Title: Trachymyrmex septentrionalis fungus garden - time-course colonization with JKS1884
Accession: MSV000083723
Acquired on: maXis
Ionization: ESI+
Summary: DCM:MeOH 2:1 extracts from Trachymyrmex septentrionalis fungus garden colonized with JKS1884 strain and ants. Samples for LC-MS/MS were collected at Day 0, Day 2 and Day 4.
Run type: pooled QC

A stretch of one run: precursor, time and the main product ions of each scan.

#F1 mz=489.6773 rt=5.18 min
peak_mz, INTENSITY
342.117, 100
333.112, 40
328.101, 28
489.677, 14
343.120, 10
314.086, 9
268.097, 8
319.096, 8
334.113, 5

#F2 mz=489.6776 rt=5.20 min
peak_mz, INTENSITY
342.117, 100
333.112, 42
328.102, 29
489.678, 13
314.086, 9
343.120, 9
319.096, 8
268.097, 8
334.112, 5

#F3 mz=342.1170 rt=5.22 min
peak_mz, INTENSITY
268.099, 100
286.107, 37
334.104, 21
269.103, 19
340.136, 11
332.056, 9
316.095, 7
339.146, 7
97.072, 6
259.211, 5
137.091, 5
312.110, 5
314.094, 5
184.110, 4
196.919, 4
164.073, 4
149.135, 4
199.146, 4
319.095, 4
328.082, 4
269.065, 4
181.042, 4
301.157, 3
319.186, 3
295.120, 3

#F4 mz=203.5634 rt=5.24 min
peak_mz, INTENSITY
146.076, 100
160.112, 95
184.119, 94
178.980, 77
158.129, 76
133.064, 64

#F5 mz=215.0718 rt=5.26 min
peak_mz, INTENSITY
212.113, 100
213.111, 58
139.030, 54
184.118, 47
190.089, 45
134.017, 40
116.005, 31
185.113, 24
197.140, 24
135.006, 22
177.043, 21
197.083, 20
161.097, 20
188.128, 20
144.029, 20
154.941, 20
120.992, 19
184.078, 19
192.056, 18

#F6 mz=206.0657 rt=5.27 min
peak_mz, INTENSITY
184.114, 100
172.095, 46
185.111, 46
155.984, 42
190.102, 41
103.016, 40
102.980, 36
184.970, 32

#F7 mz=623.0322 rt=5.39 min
peak_mz, INTENSITY
540.006, 100
623.033, 95
477.989, 40
558.017, 32
455.988, 23
393.970, 22
475.996, 22
413.977, 16
415.973, 14
331.954, 12
541.010, 11
351.960, 10
289.944, 7
457.984, 7
290.929, 6
333.949, 5
478.988, 5
287.947, 5
125.995, 5
373.965, 5
411.981, 5
269.937, 4
291.939, 4
353.952, 4
559.020, 4
395.968, 4
329.959, 3

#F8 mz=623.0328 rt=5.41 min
peak_mz, INTENSITY
540.006, 100
623.032, 95
477.989, 43
558.017, 34
393.970, 23
475.991, 21
455.986, 21
413.978, 14
415.972, 12
541.009, 12
331.952, 10
289.943, 10
351.959, 9
457.981, 6
290.929, 5
353.957, 4
373.965, 4
287.946, 4
291.940, 4
478.987, 4
391.974, 4
559.020, 4
395.966, 4
311.948, 4
329.959, 4
269.936, 4

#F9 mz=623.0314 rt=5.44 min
peak_mz, INTENSITY
540.005, 100
623.032, 92
477.988, 40
558.016, 34
475.993, 23
393.971, 20
455.987, 19
413.975, 15
415.972, 13
541.008, 11
331.954, 10
351.959, 9
289.945, 7
457.983, 6
478.988, 5
329.960, 5
353.958, 5
395.967, 4
290.928, 4
559.019, 4
287.948, 4
352.944, 4
125.995, 3
291.939, 3
269.937, 3

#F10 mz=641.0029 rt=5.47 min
peak_mz, INTENSITY
602.018, 100
641.006, 46
603.027, 22
408.906, 16
99.991, 16
285.092, 16
321.082, 15
467.201, 15
314.201, 15
601.023, 14
396.862, 14
336.132, 13
540.003, 13
295.149, 12
238.177, 12
382.879, 12
578.975, 12

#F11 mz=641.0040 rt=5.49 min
peak_mz, INTENSITY
602.018, 100
603.020, 51
412.936, 29
336.122, 28
311.129, 27
186.106, 21
477.986, 21
278.882, 20
458.742, 20
465.093, 19
347.026, 19
455.995, 17
400.997, 17

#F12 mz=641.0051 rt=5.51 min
peak_mz, INTENSITY
602.021, 100
641.004, 15
471.141, 11
286.111, 10
541.082, 10
144.008, 10
345.238, 10
353.199, 10
558.031, 10
383.944, 9
579.288, 9
300.976, 8
482.814, 8
269.941, 8
384.907, 8
482.330, 8
518.002, 8

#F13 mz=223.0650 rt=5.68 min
peak_mz, INTENSITY
207.034, 100
191.001, 92
169.029, 56
190.955, 47

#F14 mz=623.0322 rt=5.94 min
peak_mz, INTENSITY
540.006, 100
623.032, 93
477.989, 37
558.017, 33
393.970, 23
475.993, 21
455.987, 20
413.975, 16
415.972, 14
331.954, 13
541.010, 11
351.960, 8
289.943, 7
287.949, 5
457.981, 5
353.954, 5
478.990, 4
352.945, 4
395.966, 4
559.015, 4
290.927, 4
373.964, 4
349.964, 4
329.954, 4
269.937, 4
371.966, 3

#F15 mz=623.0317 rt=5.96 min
peak_mz, INTENSITY
540.005, 100
623.032, 93
477.988, 42
558.016, 37
393.970, 25
455.988, 22
475.993, 20
413.976, 16
415.971, 14
331.954, 14
541.008, 11
351.960, 9
457.982, 7
289.944, 7
291.940, 5
395.965, 5
269.939, 5
329.957, 5
287.947, 5
333.947, 5
290.927, 4
478.985, 4
309.953, 4
353.956, 4
125.995, 4
373.962, 4
391.974, 4
352.942, 4
311.948, 3

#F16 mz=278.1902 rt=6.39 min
peak_mz, INTENSITY
149.025, 100
191.093, 11
233.135, 11
179.093, 10
155.085, 10
219.048, 9
179.117, 7
245.103, 7
149.063, 7
205.115, 7
203.092, 7
184.985, 7
218.113, 6
257.137, 6

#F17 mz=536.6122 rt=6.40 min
peak_mz, INTENSITY
536.610, 100
284.333, 12
310.309, 7
183.148, 7
355.047, 5
301.143, 5
190.031, 5

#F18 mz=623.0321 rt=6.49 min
peak_mz, INTENSITY
540.006, 100
623.033, 100
558.017, 35
477.989, 35
475.994, 24
455.986, 21
393.970, 21
413.975, 16
415.970, 14
331.954, 12
541.010, 11
351.958, 7
289.943, 7
457.983, 6
353.955, 5
333.951, 5
287.949, 5
373.962, 5
395.965, 4
559.022, 4
329.956, 4
269.935, 4
291.942, 4
290.927, 4
411.980, 4
478.988, 4
349.963, 4
311.947, 3
352.943, 3
391.977, 3

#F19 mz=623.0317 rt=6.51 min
peak_mz, INTENSITY
540.005, 100
623.031, 97
477.988, 43
558.016, 36
393.970, 25
475.993, 25
455.988, 25
413.975, 16
331.952, 14
415.973, 14
541.008, 13
351.960, 11
289.942, 9
457.983, 7
287.947, 6
353.954, 5
329.957, 5
395.966, 5
291.938, 5
311.947, 5
333.948, 4
274.931, 4
125.997, 4
290.927, 4
373.963, 4
269.937, 4
391.972, 4
559.020, 4
478.982, 4
371.966, 4

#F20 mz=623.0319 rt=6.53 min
peak_mz, INTENSITY
540.006, 100
623.031, 99
477.989, 40
558.016, 35
393.970, 23
455.987, 23
475.994, 21
413.975, 16
415.973, 13
331.952, 13
541.009, 11
351.959, 8
289.942, 6
287.949, 5
457.983, 5
353.954, 5
291.939, 4
290.928, 4
478.994, 4
391.976, 4
373.964, 4
333.949, 4
311.946, 4
411.984, 4
395.965, 4
309.951, 3
269.937, 3
559.018, 3

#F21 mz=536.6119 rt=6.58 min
peak_mz, INTENSITY
536.611, 100
284.325, 6
477.245, 5
211.102, 4
121.027, 4
201.172, 4
437.129, 4
321.142, 3

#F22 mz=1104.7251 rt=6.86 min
peak_mz, INTENSITY
682.630, 100
683.638, 46
680.670, 12
282.292, 12
300.299, 10
197.130, 8
136.114, 7
261.024, 7
681.635, 7
343.005, 6
672.419, 6
682.542, 6
264.870, 6
643.947, 6
581.310, 6
647.614, 6
684.640, 5
216.929, 5
944.819, 5
163.069, 5

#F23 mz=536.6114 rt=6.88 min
peak_mz, INTENSITY
536.611, 100
284.329, 7
182.891, 2
479.985, 1
176.061, 1
109.107, 1
477.981, 1
246.135, 1
534.608, 1

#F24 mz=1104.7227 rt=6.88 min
peak_mz, INTENSITY
682.635, 100
683.645, 41
664.624, 22
282.280, 7
308.174, 7
665.613, 7
282.226, 6
264.268, 6
792.156, 6
254.276, 6
422.056, 6
257.127, 6
646.637, 6
684.647, 6
418.123, 6
680.659, 6
191.049, 5
445.075, 5
549.514, 5
286.991, 5
299.929, 5
331.137, 5
492.800, 5
356.080, 5
324.993, 5
611.505, 5
644.053, 5
210.117, 5
806.552, 5

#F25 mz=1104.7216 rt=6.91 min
peak_mz, INTENSITY
682.633, 100
683.644, 24
664.620, 15
665.620, 11
680.654, 10
770.944, 7
265.252, 7
686.648, 6
300.288, 6
646.627, 6
326.262, 6
169.098, 5
234.944, 5
557.010, 5
694.531, 5
642.688, 5
405.406, 5
286.993, 5
181.065, 5
285.212, 5
447.192, 5
282.254, 5

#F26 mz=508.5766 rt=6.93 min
peak_mz, INTENSITY
508.580, 100
477.991, 8
256.293, 7
202.039, 6
489.276, 5

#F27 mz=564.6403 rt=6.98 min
peak_mz, INTENSITY
564.641, 100
445.075, 6
282.277, 6
335.157, 6
341.394, 6
249.155, 5
221.116, 5
540.406, 5

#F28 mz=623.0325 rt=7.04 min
peak_mz, INTENSITY
540.006, 100
623.032, 95
477.990, 40
558.016, 37
393.969, 23
475.994, 21
455.987, 20
415.971, 18
413.976, 14
331.954, 11
541.011, 11
351.959, 8
289.944, 7
457.984, 6
353.956, 6
478.990, 5
290.926, 5
373.964, 5
559.019, 5
274.934, 5
333.949, 5
352.945, 4
287.950, 4
311.947, 4
291.940, 4
411.983, 3

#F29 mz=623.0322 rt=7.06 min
peak_mz, INTENSITY
540.006, 100
623.033, 100
477.989, 45
558.015, 34
475.993, 25
393.970, 25
455.986, 25
415.972, 16
413.978, 16
331.953, 15
541.011, 15
351.959, 10
457.984, 7
289.944, 7
353.954, 6
274.930, 6
373.965, 6
478.987, 5
559.023, 5
416.963, 5
245.936, 4
287.948, 4
125.996, 4
395.966, 4
371.968, 4
248.982, 4
291.940, 4

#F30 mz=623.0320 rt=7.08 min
peak_mz, INTENSITY
540.006, 100
623.033, 90
477.989, 40
558.017, 36
475.993, 22
455.987, 20
393.970, 19
413.976, 16
415.972, 15
331.953, 12
541.008, 12
351.960, 9
289.945, 7
457.984, 6
478.981, 5
559.021, 4
395.969, 4
333.949, 4
349.965, 4
373.964, 4
290.928, 4
353.958, 4
352.946, 4
411.981, 4
287.949, 3
329.956, 3
269.940, 3
291.941, 3
602.025, 3

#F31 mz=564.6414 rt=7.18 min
peak_mz, INTENSITY
564.641, 100
282.283, 8
550.603, 6
561.279, 6
217.068, 5
154.020, 5
293.147, 5
95.092, 5
499.393, 4

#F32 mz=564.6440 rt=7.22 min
peak_mz, INTENSITY
564.645, 100
282.284, 5
285.334, 3
312.365, 3
380.327, 3
281.137, 3
435.239, 3
562.633, 3
340.398, 3
231.966, 3
561.310, 3
115.969, 3
233.073, 3
310.311, 3

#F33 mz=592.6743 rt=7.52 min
peak_mz, INTENSITY
592.673, 100
590.651, 6
589.400, 3
145.057, 3
189.091, 2
347.085, 2
491.373, 2
243.218, 2
259.096, 2
123.087, 2
247.252, 2
336.116, 2
154.060, 2
327.205, 2

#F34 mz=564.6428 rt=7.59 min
peak_mz, INTENSITY
564.642, 100
562.635, 2
256.293, 2
285.328, 2
309.173, 2
562.676, 1
310.306, 1
334.972, 1
313.363, 1
282.298, 1
324.361, 1
530.600, 1
137.138, 1
133.986, 1
361.219, 1
312.360, 1
339.223, 1
245.080, 1
552.102, 1
231.108, 1

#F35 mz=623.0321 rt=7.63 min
peak_mz, INTENSITY
623.032, 100
540.005, 94
558.015, 41
477.988, 37
393.969, 23
475.992, 22
455.987, 19
413.976, 15
415.972, 14
541.008, 13
331.953, 12
351.959, 9
289.944, 8
287.947, 6
478.988, 5
353.954, 5
457.980, 5
245.939, 4
373.962, 4
395.966, 4
411.976, 4
291.938, 4
329.957, 4

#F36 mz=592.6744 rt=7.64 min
peak_mz, INTENSITY
592.674, 100
590.662, 4
284.325, 2
340.396, 2
567.301, 2
324.918, 2
242.125, 2
169.103, 2
234.036, 1
282.278, 1
226.194, 1

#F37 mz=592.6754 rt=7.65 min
peak_mz, INTENSITY
592.674, 100
590.648, 5
340.396, 2
230.137, 1
157.112, 1
177.003, 1
269.128, 1
182.024, 1
340.220, 1

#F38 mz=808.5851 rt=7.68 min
peak_mz, INTENSITY
146.984, 100
184.075, 76
625.513, 31
623.505, 30
624.504, 23
749.501, 20
747.494, 18
603.536, 17
806.568, 14
601.523, 14
749.539, 13
626.519, 11
748.481, 11
147.983, 10
207.998, 10
750.507, 10
265.246, 8
602.527, 8
111.120, 7
467.252, 7
504.348, 5
248.241, 5
137.134, 5
627.529, 5
277.224, 5
120.971, 4
147.024, 4
255.213, 4
750.566, 4
605.506, 4
751.520, 4
605.541, 4
342.260, 4
393.254, 4
205.196, 4
227.020, 4

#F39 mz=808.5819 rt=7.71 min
peak_mz, INTENSITY
146.985, 100
184.076, 72
808.590, 23
625.507, 23
749.517, 22
603.531, 18
208.000, 16
624.503, 13
623.500, 12
626.521, 11
601.521, 11
164.994, 10
750.506, 10
806.575, 9
747.493, 8
748.492, 8
185.077, 7
467.244, 7
153.127, 5
441.227, 5
604.536, 5
109.114, 4
623.445, 4
265.257, 4
628.535, 4
147.992, 4
605.554, 4
111.131, 4
627.519, 4
469.275, 4
231.058, 4
603.605, 4
388.943, 3
179.144, 3
283.155, 3
287.266, 3

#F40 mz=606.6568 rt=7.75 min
peak_mz, INTENSITY
606.656, 100
323.331, 10
352.386, 7
356.391, 6
267.220, 6
133.096, 6
604.686, 6
590.671, 6
447.349, 5
603.539, 5
